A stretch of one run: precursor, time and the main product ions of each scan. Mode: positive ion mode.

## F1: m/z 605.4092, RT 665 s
135.043 118, 137.017 99, 167.008 65, 191.016 57, 238.074 57, 247.232 143, 249.215 142, 265.187 999, 266.265 107, 267.112 124, 303.275 79, 337.041 97, 341.364 77, 377.114 90, 403.072 118, 435.342 75, 503.206 86, 526.446 296, 529.271 227, 530.559 283, 531.584 248, 545.330 106, 546.208 443, 547.338 148, 548.310 146, 549.260 810, 549.983 54, 561.262 83, 562.376 307, 563.238 113, 564.343 223, 569.133 70, 572.991 70, 587.322 201, 589.028 65, 591.280 143

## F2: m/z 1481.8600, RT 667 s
403.113 132, 531.347 154, 533.286 186, 569.706 57, 599.309 45, 666.489 162, 775.817 81, 873.473 113, 881.771 127, 903.500 136, 909.702 90, 939.785 208, 994.450 128, 995.609 999, 998.560 136, 1141.387 136, 1248.371 75, 1253.379 113, 1285.170 284, 1335.659 135, 1339.527 110, 1396.933 241, 1419.984 87, 1421.607 306, 1422.523 58, 1425.937 210, 1426.821 205, 1435.983 192, 1437.387 99, 1453.096 95, 1461.418 132, 1463.576 104, 1464.370 125, 1471.043 79, 1474.022 137

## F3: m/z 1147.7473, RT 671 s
672.132 70, 687.789 43, 768.619 44, 886.499 31, 935.642 132, 1089.701 57, 1091.300 191, 1098.327 125, 1107.346 66, 1107.985 98, 1114.531 111, 1125.982 269, 1127.989 38, 1129.465 74, 1130.536 54, 1132.819 101, 1147.744 999

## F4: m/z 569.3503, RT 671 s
114.900 36, 182.886 51, 405.314 210, 457.162 62, 475.172 91, 506.319 32, 510.281 142, 511.284 999, 513.220 49, 516.617 31, 531.239 66, 551.201 46, 554.156 135

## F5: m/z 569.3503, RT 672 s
197.083 48, 229.011 46, 239.094 38, 269.171 40, 285.174 68, 295.748 59, 353.054 92, 354.225 90, 355.135 49, 367.226 39, 405.390 188, 415.305 64, 416.412 43, 429.275 75, 431.468 74, 435.246 41, 437.328 52, 467.211 76, 470.436 38, 475.244 55, 477.113 59, 495.181 68, 509.106 88, 510.365 121, 511.365 807, 513.205 999, 514.152 177, 525.354 73, 527.377 141, 534.289 64, 546.172 42, 551.273 336, 552.425 149, 553.336 41, 554.102 73, 560.449 99

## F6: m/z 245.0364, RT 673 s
125.080 214, 161.147 526, 167.041 324, 182.176 999, 189.106 578

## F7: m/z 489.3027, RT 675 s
319.108 47, 320.112 183, 321.115 151, 375.172 88, 376.175 560, 377.178 999, 432.238 31, 433.242 143

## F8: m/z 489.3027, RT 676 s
376.211 73, 377.341 58, 432.245 233, 433.339 999, 471.449 33

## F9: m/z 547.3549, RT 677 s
259.128 34, 274.303 41, 285.160 34, 309.171 33, 342.182 55, 385.256 32, 392.286 34, 432.351 62, 454.424 44, 465.453 31, 475.038 33, 487.385 999, 488.266 204, 489.000 40, 491.293 232, 505.331 69, 511.427 33, 515.325 60, 517.302 50, 529.329 349, 530.270 54, 536.282 35, 538.393 121, 539.258 40, 545.118 32

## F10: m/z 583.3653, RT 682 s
97.076 710, 159.207 60, 160.801 54, 375.155 162, 396.892 71, 431.221 76, 467.988 56, 509.124 80, 525.248 697, 543.253 999, 545.331 75, 561.267 163

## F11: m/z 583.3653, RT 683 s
194.119 34, 323.297 117, 387.087 71, 394.475 40, 415.397 32, 421.473 38, 431.127 62, 437.353 53, 449.420 54, 479.207 44, 491.474 41, 495.521 90, 509.258 49, 523.427 50, 525.252 999, 527.258 236, 535.079 66, 537.275 32, 542.282 54, 545.296 34, 547.427 51, 549.241 105, 551.025 37, 552.275 37, 555.658 83, 562.127 49, 563.533 79, 564.324 56, 565.403 293, 566.247 117, 567.480 132, 570.156 44, 574.185 130, 580.685 37

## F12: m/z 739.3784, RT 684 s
218.979 104, 354.141 130, 364.312 206, 370.445 130, 509.390 222, 523.333 111, 531.335 380, 532.264 122, 566.868 107, 568.397 129, 571.307 305, 574.554 110, 579.387 106, 580.053 147, 590.404 133, 607.202 225, 610.379 204, 615.098 109, 641.431 190, 654.133 283, 667.216 216, 679.239 392, 681.059 105, 683.258 141, 684.327 277, 693.510 296, 694.375 131, 695.119 277, 695.743 141, 703.235 300, 704.127 120, 710.376 271, 721.430 999, 722.252 132, 723.061 140, 729.806 264

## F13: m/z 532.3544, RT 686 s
319.109 41, 375.171 999, 431.234 859, 487.296 297, 532.354 60

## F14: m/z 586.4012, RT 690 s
327.140 35, 431.258 55, 487.299 345, 525.281 342, 526.257 999, 527.227 214, 528.886 58, 530.154 117, 544.210 61, 545.271 345, 550.251 69, 568.585 81, 569.427 371

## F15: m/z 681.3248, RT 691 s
194.941 391, 210.066 302, 218.920 150, 221.247 163, 253.162 70, 365.251 88, 405.433 233, 409.289 185, 423.705 104, 478.276 449, 479.742 352, 493.335 348, 495.442 410, 507.588 429, 517.243 189, 531.275 77, 532.129 262, 533.471 724, 547.157 590, 555.341 306, 581.257 322, 585.311 131, 595.341 101, 621.005 331, 621.904 159, 635.328 91, 638.341 337, 639.125 298, 640.260 340, 644.996 306, 662.814 658, 663.512 999, 664.521 408, 665.359 159, 678.183 277

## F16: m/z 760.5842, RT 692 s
183.944 999, 202.988 60, 261.200 48, 280.978 321, 281.983 104, 282.984 233, 343.025 67, 355.052 182, 356.050 59, 367.250 51, 415.111 54, 429.202 121, 431.090 136, 503.235 321, 504.102 130, 505.144 485, 510.280 108, 531.190 52, 548.281 56, 575.504 337, 606.072 204, 606.736 303, 625.235 55, 653.284 46, 662.508 90, 672.153 73, 674.597 54, 700.246 191, 701.250 221, 711.365 68, 716.372 98, 719.503 48, 725.612 56, 726.293 50, 742.178 106, 743.390 866

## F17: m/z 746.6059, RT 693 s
183.978 999, 222.262 32, 509.291 33, 510.328 82, 514.533 51, 531.447 39, 558.346 34, 561.505 87, 600.075 54, 605.675 283, 614.194 52, 629.575 67, 638.902 33, 648.258 43, 658.181 44, 686.324 346, 687.171 48, 699.201 36, 701.012 31, 703.394 82, 704.287 37, 705.308 47, 728.205 192, 729.407 773, 737.650 70

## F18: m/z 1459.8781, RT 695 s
444.344 133, 547.396 633, 739.730 583, 855.217 668, 951.745 530, 952.970 516, 974.898 149, 1011.752 229, 1045.553 168, 1059.217 509, 1061.770 191, 1063.391 663, 1092.791 127, 1111.846 457, 1136.963 384, 1178.217 559, 1270.049 158, 1353.863 480, 1376.877 999, 1379.282 625, 1381.259 208, 1390.263 310, 1395.745 677, 1402.641 194, 1405.077 400, 1420.584 251, 1422.146 252, 1423.685 196, 1424.842 688, 1426.953 357, 1429.166 377, 1433.870 327, 1437.514 89, 1441.310 274, 1451.734 705, 1456.749 88

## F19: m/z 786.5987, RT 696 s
184.016 999, 311.225 38, 321.193 38, 405.403 37, 436.250 31, 448.392 60, 462.509 38, 478.417 34, 502.340 57, 503.191 108, 507.290 31, 524.388 39, 531.337 121, 601.617 193, 635.272 30, 642.538 46, 665.107 42, 687.515 52, 688.480 68, 695.301 46, 700.024 45, 701.230 31, 712.016 31, 720.272 30, 725.405 102, 726.434 98, 728.095 72, 729.314 37, 731.073 225, 745.378 49, 764.075 60, 768.375 225, 769.218 220, 774.756 34, 777.162 59

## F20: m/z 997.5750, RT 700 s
97.100 46, 109.098 52, 177.031 58, 207.856 56, 218.768 58, 309.878 52, 335.161 49, 357.279 43, 396.686 63, 509.278 716, 510.282 999, 511.081 59, 511.285 569, 531.255 159, 558.567 57, 768.446 56, 914.996 50

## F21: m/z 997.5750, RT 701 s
509.272 536, 510.303 999, 511.321 616

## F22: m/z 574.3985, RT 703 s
106.879 62, 238.162 64, 338.958 58, 375.171 999, 376.166 91, 427.213 62, 431.233 841, 446.854 63, 487.293 261, 547.334 62, 558.174 86

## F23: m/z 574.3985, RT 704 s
361.316 58, 383.310 35, 389.355 185, 394.278 75, 431.166 97, 436.463 35, 467.311 51, 471.383 32, 487.251 999, 488.202 111, 489.431 34, 514.409 33, 525.065 46, 532.417 40, 538.215 32, 539.314 131, 542.154 60, 556.365 324, 557.340 186

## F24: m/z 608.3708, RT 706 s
265.255 72, 266.268 69, 315.173 98, 353.436 61, 363.357 65, 405.482 96, 421.376 49, 432.067 52, 435.377 142, 463.524 79, 476.443 140, 480.909 79, 493.478 73, 507.345 40, 508.509 72, 528.459 78, 532.628 95, 533.780 149, 535.114 120, 545.237 229, 548.307 846, 549.304 999, 550.341 839, 551.368 420, 552.302 226, 553.259 824, 557.074 70, 570.201 68, 577.379 170, 578.249 158, 581.241 83, 591.259 890, 592.231 287, 593.264 81, 598.966 199, 600.122 96

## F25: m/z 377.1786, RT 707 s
263.046 70, 264.050 243, 265.052 334, 320.112 354, 321.115 999, 377.178 752

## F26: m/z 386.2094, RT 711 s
136.182 69, 179.977 78, 204.017 45, 215.229 56, 256.117 39, 308.065 31, 313.204 531, 338.004 65, 342.281 53, 368.352 295, 369.185 999, 370.319 49, 377.295 58

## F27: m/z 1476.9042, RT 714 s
391.875 124, 509.388 226, 532.160 383, 602.623 256, 761.289 183, 814.348 323, 854.342 240, 867.104 215, 868.380 516, 873.426 369, 893.492 383, 916.469 456, 917.739 287, 969.343 999, 990.344 602, 1105.534 998, 1155.581 320, 1161.244 173, 1184.502 547, 1232.329 553, 1299.606 89, 1336.626 282, 1389.834 238, 1403.093 145, 1404.492 293, 1413.847 278, 1424.424 396, 1425.580 632, 1428.339 374, 1432.463 470, 1433.252 924, 1437.101 438, 1440.944 324, 1458.548 536, 1468.874 330

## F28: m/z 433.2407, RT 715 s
98.984 999, 208.953 102, 210.950 125, 244.997 44, 321.115 34, 377.178 59

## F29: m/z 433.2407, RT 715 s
320.992 104, 322.900 97, 375.134 35, 376.181 341, 377.208 999

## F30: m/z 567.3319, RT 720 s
509.280 999, 549.393 45, 550.359 111, 567.340 138

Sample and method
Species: Homo sapiens
Mass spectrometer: LTQ Orbitrap Velos
Material: cultured lung cells, lipid extract
Time: 0 h
Treatment: mock infection
Strain: Calu-3
Method: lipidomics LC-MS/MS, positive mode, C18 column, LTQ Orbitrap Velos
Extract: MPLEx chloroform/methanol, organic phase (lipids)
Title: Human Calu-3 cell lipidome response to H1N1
